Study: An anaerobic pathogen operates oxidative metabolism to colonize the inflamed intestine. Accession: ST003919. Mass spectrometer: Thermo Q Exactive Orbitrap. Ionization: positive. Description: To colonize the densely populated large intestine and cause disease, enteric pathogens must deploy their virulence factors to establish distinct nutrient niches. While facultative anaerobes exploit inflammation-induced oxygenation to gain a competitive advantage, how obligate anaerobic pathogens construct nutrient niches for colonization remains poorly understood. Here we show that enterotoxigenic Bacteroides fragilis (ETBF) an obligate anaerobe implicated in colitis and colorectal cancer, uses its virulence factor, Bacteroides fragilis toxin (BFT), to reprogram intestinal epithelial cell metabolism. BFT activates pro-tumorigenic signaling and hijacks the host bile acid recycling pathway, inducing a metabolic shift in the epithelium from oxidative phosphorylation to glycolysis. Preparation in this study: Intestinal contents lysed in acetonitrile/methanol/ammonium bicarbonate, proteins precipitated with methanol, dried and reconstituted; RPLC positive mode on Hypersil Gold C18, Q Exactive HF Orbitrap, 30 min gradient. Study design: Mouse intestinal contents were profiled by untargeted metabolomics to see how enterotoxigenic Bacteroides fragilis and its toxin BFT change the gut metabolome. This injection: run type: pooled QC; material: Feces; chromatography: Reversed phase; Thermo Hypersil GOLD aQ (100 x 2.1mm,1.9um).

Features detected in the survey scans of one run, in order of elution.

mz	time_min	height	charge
384.8452	1.01	1.0e6	-
171.1492	1.01	7.7e5	-
215.9648	1.01	7.5e5	-
264.8445	1.01	7.0e5	-
82.9454	1.01	6.9e5	-
98.9190	1.01	6.5e5	-
120.1019	1.02	4.0e6	-
370.2312	1.02	3.0e6	1
357.2495	1.02	2.8e6	1
324.2257	1.02	1.2e6	-
373.2445	1.02	1.2e6	-
243.1706	1.02	1.0e6	-
122.0712	1.02	8.2e5	-
285.9675	1.02	6.8e5	-
126.0219	1.02	3.4e6	-
134.0189	1.02	1.8e6	-
229.9803	1.02	1.7e6	-
281.9937	1.02	1.3e6	-
297.9677	1.02	1.1e6	-
757.1981	1.02	9.3e5	-
269.9936	1.02	7.6e5	-
225.0347	1.02	6.7e5	-
287.2441	1.03	3.8e6	1
134.0447	1.03	3.0e6	-
207.2068	1.03	2.5e6	-
169.9859	1.03	2.3e6	-
214.0063	1.03	2.1e6	-
185.9599	1.03	1.7e6	-
433.0928	1.03	1.2e6	-
150.0139	1.03	1.1e6	-
193.9828	1.03	1.0e6	-
449.0666	1.03	8.5e5	-
149.9929	1.03	8.4e5	-
130.0499	1.03	4.5e6	-
395.0950	1.03	4.1e6	1
207.9984	1.03	3.0e6	-
105.1041	1.03	2.2e6	-
178.0088	1.03	2.0e6	-
233.0423	1.03	1.3e6	-
164.0295	1.03	8.8e5	-
271.0401	1.03	8.2e5	-
705.1849	1.03	3.7e6	1
152.0221	1.03	3.2e6	-
169.0584	1.03	3.0e6	-
455.1160	1.03	2.9e6	1
214.0589	1.03	2.8e6	-
186.0164	1.03	2.5e6	-
221.0423	1.03	2.2e6	-
156.0267	1.03	1.8e6	-
155.0427	1.03	1.6e6	-
185.0324	1.03	1.5e6	-
219.0476	1.03	1.5e6	-
249.0372	1.03	1.5e6	-
541.1738	1.03	1.2e6	-
284.1218	1.03	1.0e6	-
123.5943	1.03	9.8e5	-
263.0738	1.03	9.2e5	-
163.9779	1.03	8.5e5	-
152.0319	1.03	7.9e5	-
225.1459	1.03	7.8e5	-
142.0476	1.03	7.8e5	-
309.0583	1.03	7.4e5	-
341.1432	1.03	7.2e5	-
171.0167	1.03	6.6e5	-
84.0448	1.04	5.1e6	-
205.0683	1.04	4.9e6	-
136.0482	1.04	4.6e6	-
198.0849	1.04	3.4e6	-
179.1285	1.04	3.1e6	2
399.1447	1.04	2.6e6	-
187.1260	1.04	2.2e6	-
233.0633	1.04	2.2e6	-
144.6178	1.04	2.1e6	-
213.0482	1.04	1.8e6	-
304.1614	1.04	1.5e6	-
293.0844	1.04	1.2e6	-
271.0924	1.04	1.1e6	-
76.0758	1.04	1.1e6	-
188.0353	1.04	1.1e6	-
328.1866	1.04	9.5e5	-
284.0853	1.04	9.5e5	-
137.0710	1.04	9.4e5	-
245.0746	1.04	9.3e5	-
152.1242	1.04	8.5e5	-
347.1672	1.04	7.9e5	-
243.0588	1.04	7.6e5	-
383.2288	1.04	6.9e5	-
358.1221	1.04	6.7e5	-
76.5771	1.04	6.5e5	-
297.1444	1.04	6.5e5	-
274.1872	1.04	3.8e6	-
244.1656	1.04	3.7e6	1
329.2181	1.04	3.6e6	-
76.0395	1.04	2.8e6	-
338.2201	1.04	2.1e6	-
289.1507	1.04	1.9e6	-
180.0867	1.04	1.8e6	-
353.2181	1.04	1.8e6	-
146.0813	1.04	1.7e6	-
145.0972	1.04	1.5e6	-
255.1339	1.04	1.5e6	-
194.6497	1.04	1.4e6	-
309.1655	1.04	1.3e6	-
225.1234	1.04	1.1e6	-
271.1036	1.04	1.0e6	-
275.1350	1.04	1.0e6	-
224.1129	1.04	1.0e6	-
303.1664	1.04	9.9e5	-
429.2458	1.04	9.8e5	-
447.2561	1.04	9.6e5	-
273.1192	1.04	9.5e5	-
332.0951	1.04	8.6e5	-
851.2625	1.04	7.3e5	-
115.0865	1.04	7.2e5	-
104.3763	1.04	7.2e5	-
291.1553	1.04	7.2e5	-
169.0975	1.04	7.1e5	-
255.1452	1.04	7.1e5	-
103.8389	1.04	7.1e5	-
229.0222	1.04	7.0e5	-
199.0826	1.04	6.6e5	-
172.1193	1.05	4.3e6	-
106.0499	1.05	4.1e6	-
176.1394	1.05	3.5e6	-
266.1233	1.05	3.1e6	-
276.1553	1.05	3.0e6	-
133.0608	1.05	2.9e6	-
304.1503	1.05	2.8e6	-
221.1860	1.05	2.3e6	-
204.0980	1.05	2.0e6	-
207.0976	1.05	1.9e6	-
252.1078	1.05	1.8e6	-
317.1454	1.05	1.7e6	-
254.1135	1.05	1.7e6	-
405.1729	1.05	1.5e6	-
219.1339	1.05	1.5e6	-
253.1293	1.05	1.5e6	-
377.1663	1.05	1.5e6	-
234.1084	1.05	1.4e6	-
188.1156	1.05	1.3e6	-
230.1329	1.05	1.2e6	-
333.1766	1.05	1.2e6	-
261.1194	1.05	1.2e6	-
179.5954	1.05	1.1e6	-
335.1195	1.05	1.1e6	-
277.1395	1.05	9.8e5	-
419.1885	1.05	9.7e5	-
372.1511	1.05	9.0e5	-
273.0751	1.05	8.6e5	-
247.1847	1.05	8.3e5	-
137.5974	1.05	8.0e5	-
111.0552	1.05	7.9e5	-
243.1452	1.05	7.8e5	-
226.0822	1.05	7.2e5	-
343.2086	1.05	6.6e5	-
305.1090	1.05	6.5e5	-
134.0812	1.05	4.3e6	-
357.2243	1.05	4.0e6	-
248.1241	1.05	2.2e6	-
157.0609	1.05	1.9e6	-
259.1401	1.05	1.9e6	-
244.1293	1.05	1.7e6	-
164.0919	1.05	1.6e6	-
74.0600	1.05	1.6e6	-
432.1712	1.05	1.5e6	-
328.1059	1.05	1.5e6	-
188.0666	1.05	1.4e6	-
116.0342	1.05	1.2e6	-
286.1398	1.05	1.2e6	-
361.1828	1.05	1.1e6	-
247.1401	1.05	1.1e6	-
468.1379	1.05	1.1e6	-
244.1404	1.05	1.1e6	-
295.1137	1.05	1.1e6	-
86.0604	1.05	9.6e5	-
624.2341	1.05	9.1e5	-
358.2086	1.05	8.2e5	-
87.0444	1.05	7.3e5	-
363.1873	1.05	6.8e5	-
221.0769	1.05	4.5e6	-
177.0871	1.05	4.0e6	-
814.2820	1.05	3.8e6	1
248.0877	1.05	3.5e6	-
173.0558	1.05	2.4e6	-
272.1716	1.05	2.3e6	-
88.0397	1.05	2.3e6	-
342.1397	1.05	2.1e6	-
159.1129	1.05	1.8e6	-
638.2136	1.05	1.5e6	-
113.7581	1.05	1.5e6	-
70.0650	1.05	1.5e6	-
462.1816	1.05	1.4e6	-
325.1604	1.05	1.3e6	-
114.3756	1.05	1.1e6	-
400.1464	1.05	1.1e6	-
594.2241	1.05	1.1e6	-
695.2351	1.05	1.0e6	-
167.1103	1.05	9.7e5	-
332.1449	1.05	8.9e5	-
228.1223	1.05	8.7e5	-
210.0975	1.05	8.2e5	-
330.1771	1.05	8.0e5	-
282.1185	1.05	8.0e5	-
82.5376	1.05	7.8e5	-
446.1868	1.05	7.3e5	-
362.1303	1.05	6.9e5	-
756.2759	1.05	6.7e5	-
684.2556	1.06	5.2e6	-
115.0632	1.06	4.9e6	-
310.1133	1.06	3.8e6	1
287.1350	1.06	3.8e6	-
374.1657	1.06	3.1e6	-
264.1190	1.06	3.1e6	-
335.0637	1.06	3.0e6	-
317.2182	1.06	3.0e6	-
258.1093	1.06	2.6e6	-
278.1533	1.06	2.3e6	-
564.2135	1.06	2.2e6	-
347.2286	1.06	2.0e6	-
476.1609	1.06	2.0e6	-
221.1132	1.06	1.9e6	-
333.2130	1.06	1.8e6	-
360.2239	1.06	1.8e6	-
402.1613	1.06	1.7e6	-
181.1078	1.06	1.4e6	-
339.1399	1.06	1.3e6	-
306.0932	1.06	1.2e6	-
129.0659	1.06	1.2e6	-
482.1983	1.06	1.2e6	-
163.0601	1.06	1.1e6	-
457.1666	1.06	1.1e6	-
94.0654	1.06	1.1e6	-
183.0864	1.06	1.1e6	-
800.2660	1.06	9.9e5	-
343.1234	1.06	9.5e5	-
445.2404	1.06	9.4e5	-
273.1557	1.06	9.3e5	-
374.2396	1.06	9.1e5	-
456.1825	1.06	9.0e5	-
223.0925	1.06	8.7e5	-
418.1557	1.06	8.6e5	-
74.0237	1.06	8.2e5	-
340.1246	1.06	6.8e5	-
319.1246	1.06	3.6e6	-
218.1137	1.06	2.5e6	-
325.1131	1.06	2.3e6	-
245.1360	1.06	2.1e6	-
133.0738	1.06	2.0e6	-
195.0864	1.06	1.7e6	-
174.1182	1.06	1.6e6	-
434.1873	1.06	1.6e6	-
192.0867	1.06	1.5e6	-
138.0546	1.06	1.4e6	-
278.0983	1.06	1.3e6	-
190.1187	1.06	1.3e6	-
505.1757	1.06	1.0e6	-
331.1166	1.06	1.0e6	-
145.0497	1.06	9.9e5	-
252.1442	1.06	9.1e5	-
487.1655	1.06	9.0e5	-
407.1774	1.06	7.1e5	-
127.0684	1.06	7.0e5	-
202.0711	1.06	3.1e6	-
376.1458	1.06	1.9e6	-
212.1128	1.06	1.8e6	-
214.1299	1.06	1.6e6	-
85.0288	1.06	1.5e6	-
97.0286	1.06	1.4e6	-
363.1144	1.06	1.3e6	-
281.0802	1.06	1.2e6	-
390.1616	1.06	1.1e6	-
113.0708	1.06	1.0e6	-
179.1160	1.06	1.0e6	-
494.2093	1.06	1.0e6	-
218.1250	1.06	1.0e6	-
297.1229	1.06	9.9e5	-
357.1393	1.06	9.9e5	-
201.0983	1.06	8.2e5	-
127.0502	1.06	7.9e5	-
152.1051	1.06	7.7e5	-
506.2090	1.06	7.4e5	-
109.0284	1.06	7.3e5	-
416.1774	1.06	7.2e5	-
460.1660	1.06	6.8e5	-
450.1465	1.06	6.7e5	-
88.0761	1.07	4.3e6	-
198.0973	1.07	3.6e6	-
123.0552	1.07	2.5e6	-
148.0969	1.07	2.3e6	-
303.2026	1.07	1.5e6	-
172.0717	1.07	1.3e6	-
127.0390	1.07	1.3e6	-
685.2589	1.07	1.2e6	-
391.1828	1.07	1.1e6	-
144.0656	1.07	1.0e6	-
399.2236	1.07	6.6e5	-
249.1557	1.07	2.3e6	-
162.0761	1.08	4.1e6	-
369.1504	1.08	3.6e6	-
249.0717	1.08	3.4e6	-
184.0641	1.08	3.0e6	-
249.1081	1.08	2.4e6	-
220.0817	1.08	2.1e6	-
330.1398	1.08	1.8e6	-
359.1558	1.08	1.8e6	-
351.1761	1.08	1.8e6	-
322.1243	1.08	1.1e6	-
359.1670	1.08	1.0e6	-
145.1084	1.08	9.9e5	-
261.1082	1.08	9.7e5	-
323.1449	1.08	9.3e5	-
369.2131	1.08	7.9e5	-
203.6096	1.08	7.2e5	-
395.1233	1.08	6.9e5	-
299.1269	1.08	6.7e5	-
191.1027	1.08	4.9e6	1
70.0651	1.08	4.9e6	-
171.0765	1.08	3.3e6	-
320.1451	1.08	3.2e6	-
205.1184	1.08	2.6e6	1
174.1126	1.08	1.7e6	-
245.1132	1.08	1.7e6	-
375.2237	1.08	1.6e6	-
310.1761	1.08	1.5e6	-
335.1559	1.08	1.5e6	-
406.1568	1.08	1.1e6	-
208.6527	1.08	9.9e5	-
322.1428	1.08	9.1e5	-
353.1555	1.08	7.9e5	-
247.1119	1.08	6.5e5	-
140.0706	1.08	5.2e6	-
219.0977	1.08	4.3e6	1
198.0875	1.08	2.6e6	-
143.0816	1.08	2.5e6	-
173.0421	1.08	2.1e6	-
238.1550	1.08	1.1e6	-
272.1347	1.08	1.1e6	-
373.1715	1.08	9.0e5	-
767.2558	1.08	8.3e5	-
117.0676	1.08	7.8e5	-
239.1390	1.08	7.7e5	-
377.1302	1.09	3.7e6	1
337.1605	1.09	2.0e6	-
313.1141	1.09	2.0e6	1
329.1564	1.09	1.8e6	-
191.0485	1.09	1.1e6	-
200.1030	1.09	1.1e6	-
384.1502	1.09	7.8e5	-
291.1299	1.09	7.5e5	-
160.0969	1.09	4.5e6	1
175.1078	1.09	2.8e6	-
186.0762	1.09	2.3e6	-
357.1513	1.09	2.1e6	-
201.0871	1.09	1.8e6	-
190.1438	1.09	1.7e6	-
173.0922	1.09	1.6e6	-
246.0609	1.09	1.4e6	-
236.1492	1.09	1.3e6	-
72.0808	1.09	1.3e6	-
200.1394	1.09	1.0e6	-
203.1139	1.09	8.0e5	-
294.1814	1.09	7.6e5	-
159.0514	1.09	7.5e5	-
259.0925	1.09	6.8e5	-
288.1078	1.09	6.7e5	-
238.0380	1.10	4.5e6	1
138.0551	1.10	4.0e6	-
508.2250	1.10	1.3e6	-
228.0502	1.10	1.3e6	-
206.1521	1.10	1.0e6	-
306.1592	1.10	9.1e5	-
227.1390	1.10	6.7e5	-
217.1184	1.10	2.0e6	-
258.1450	1.10	2.0e6	-
260.1241	1.10	1.6e6	-
487.1798	1.10	1.6e6	-
460.2026	1.10	1.3e6	-
301.1424	1.10	1.2e6	-
305.1455	1.10	1.1e6	-
170.0813	1.10	1.0e6	-
364.0985	1.10	9.9e5	-
330.1171	1.10	9.6e5	-
117.7612	1.10	9.2e5	-
356.1815	1.10	9.2e5	-
118.4120	1.10	8.8e5	-
300.1290	1.10	8.7e5	-
215.1028	1.10	8.6e5	-
358.1347	1.10	7.7e5	-
230.0959	1.10	7.1e5	-
381.1504	1.10	6.9e5	-
114.0913	1.10	2.8e6	-
216.0980	1.10	2.4e6	-
176.1282	1.10	2.3e6	-
140.0819	1.10	1.2e6	-
242.1024	1.10	9.5e5	-
132.1213	1.10	9.0e5	-
211.0714	1.10	7.8e5	-
350.1193	1.11	5.3e6	1
349.1352	1.11	4.1e6	1
144.1020	1.11	2.9e6	-
